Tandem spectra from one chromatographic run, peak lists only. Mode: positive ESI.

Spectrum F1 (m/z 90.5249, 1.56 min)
79.0192(47)
86.8870(5)
88.0213(100)

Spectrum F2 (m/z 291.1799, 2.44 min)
86.0937(24)
102.0558(7)
120.0620(24)
141.9789(10)
147.0316(32)
157.0841(100)
158.0969(27)
182.9843(14)
183.0623(28)
205.0435(12)
225.0733(22)
229.0372(15)
236.0289(15)
238.9491(13)
244.0164(13)
249.1118(7)
250.2303(14)
253.0849(23)
253.9682(16)
256.9428(18)
273.0801(15)
282.1206(19)

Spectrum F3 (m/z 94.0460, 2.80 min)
80.0382(64)
81.0230(35)
83.0366(100)
92.0474(51)

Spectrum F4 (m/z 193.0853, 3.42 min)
75.9313(9)
98.9760(66)
101.9495(48)
102.9679(59)
109.9257(52)
109.9569(77)
132.9488(73)
146.9787(43)
149.9563(9)
150.9318(52)
166.0598(61)
170.9769(55)
175.0280(70)
177.1467(100)
188.1333(57)
190.0829(62)
193.0838(59)

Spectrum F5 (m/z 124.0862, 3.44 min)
88.9303(21)
91.0232(19)
100.0272(29)
117.9277(3)
124.0866(100)

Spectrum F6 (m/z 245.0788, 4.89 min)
107.9666(31)
121.0140(55)
122.0970(26)
123.1252(35)
124.0865(63)
125.0278(30)
125.8986(32)
156.0185(39)
161.9906(60)
162.9461(21)
180.9648(38)
193.0470(34)
201.0093(39)
203.1377(50)
205.1324(28)
206.0929(22)
206.1271(25)
220.1165(36)
222.0205(21)
222.9606(35)
241.9958(41)
245.0799(100)

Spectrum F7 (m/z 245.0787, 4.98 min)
107.0880(11)
119.0857(11)
124.0863(23)
127.1329(8)
134.1066(10)
143.0921(19)
148.0435(9)
159.9720(15)
160.9543(11)
164.0640(15)
171.0182(12)
179.0464(13)
181.0955(10)
201.0230(15)
205.1314(15)
211.1238(11)
215.1384(12)
217.0880(15)
222.9334(9)
223.0195(15)
227.1691(10)
245.0802(100)

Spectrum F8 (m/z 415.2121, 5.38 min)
91.0590(23)
119.0869(100)
120.0910(27)
134.9809(23)
135.0785(21)
147.0641(16)
191.0655(14)
201.0853(16)
210.0881(17)
223.0257(15)
231.1395(20)
235.1531(19)
237.1392(15)
247.0668(16)
256.1594(20)
286.9572(16)
289.1507(15)
315.0650(16)
344.1500(18)
347.1221(15)
401.2196(21)
415.2069(25)

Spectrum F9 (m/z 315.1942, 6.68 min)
139.0355(16)
163.1444(9)
169.1777(3)
169.2061(3)
172.9852(16)
179.0950(24)
183.1060(10)
187.1396(11)
190.7968(3)
209.1272(9)
213.1606(7)
223.0204(3)
230.2401(14)
235.1568(16)
253.1300(21)
254.2384(17)
282.2318(27)
296.2065(22)
297.1140(5)
309.1889(3)
313.2086(15)
315.1947(100)

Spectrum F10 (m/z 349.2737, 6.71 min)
105.0710(23)
109.0665(15)
123.0767(11)
123.1208(18)
151.1030(20)
153.0131(21)
167.1476(17)
177.1257(12)
179.1418(86)
180.1512(18)
184.1188(13)
201.0912(11)
203.1491(13)
233.1848(13)
248.1027(13)
258.8560(18)
282.1746(12)
293.2142(11)
303.2699(10)
331.2671(13)
347.2782(12)
349.2766(100)

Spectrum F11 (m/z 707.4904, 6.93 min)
117.0699(40)
184.0808(100)
215.9736(36)
263.9187(44)
323.1919(43)
336.1995(36)
354.8029(44)
355.2713(42)
366.2915(43)
373.2464(53)
377.2637(38)
530.9245(40)
538.3910(52)
580.9492(47)
621.2000(39)
665.1608(48)
687.2485(40)
704.0037(47)
704.3730(48)
704.4838(36)
704.5649(45)
704.6527(40)

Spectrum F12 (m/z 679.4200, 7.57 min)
151.0467(7)
163.1117(11)
228.1385(9)
241.9153(8)
267.1167(8)
312.2339(8)
349.1702(13)
353.2879(9)
375.2275(9)
384.1385(8)
385.1524(16)
441.3447(10)
453.2665(9)
491.2580(8)
528.2799(7)
537.4055(9)
537.4214(7)
537.4338(12)
538.3901(9)
639.4799(9)
677.4717(8)
679.4180(100)

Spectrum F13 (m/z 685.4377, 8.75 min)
89.0599(21)
136.0876(18)
182.8933(16)
187.1204(18)
199.1055(18)
214.1369(20)
300.0582(18)
310.2804(24)
333.2860(18)
343.1812(18)
348.2646(17)
405.3113(22)
426.2548(25)
447.3304(19)
487.4187(18)
574.3220(17)
586.8551(17)
633.4070(20)
638.4965(22)
676.8329(17)
683.5150(25)
685.4335(100)

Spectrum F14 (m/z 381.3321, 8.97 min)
87.0428(34)
100.0789(14)
109.1411(2)
123.0369(12)
161.0933(2)
167.1712(6)
201.1558(7)
209.0491(11)
215.0191(10)
235.1715(2)
238.2183(15)
241.0748(10)
245.2232(9)
249.1653(9)
315.1815(9)
341.9662(6)
345.2761(7)
364.2206(13)
379.2709(8)
379.8093(8)
381.3342(100)

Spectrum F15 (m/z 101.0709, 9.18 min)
100.5106(18)
101.0714(100)

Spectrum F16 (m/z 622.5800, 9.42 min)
239.0938(47)
245.2267(41)
276.2655(68)
277.2776(66)
294.3062(56)
328.3214(41)
348.2569(46)
368.3190(40)
382.3163(45)
383.3253(39)
442.2015(58)
445.2339(39)
475.9865(42)
537.3998(53)
586.5385(56)
586.5813(40)
603.5316(48)
604.5710(100)
605.5536(55)
606.5660(42)
606.6179(39)
620.4473(40)

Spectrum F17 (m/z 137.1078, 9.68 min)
109.0747(55)
125.9454(9)
137.1061(100)

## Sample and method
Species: Montipora capitata
MS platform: maXis
Study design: Untargeted positive-mode LC-MS profiling of a marine tide pool community in Hawaii, sampling corals and surrounding sea water. Samples from Montipora capitata, Montipora flabellata and Porites lobata are compared with day and night water blanks.
Sample: method: positive mode LC-MS, maXis
Data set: Waiopae Positive LCMS profile
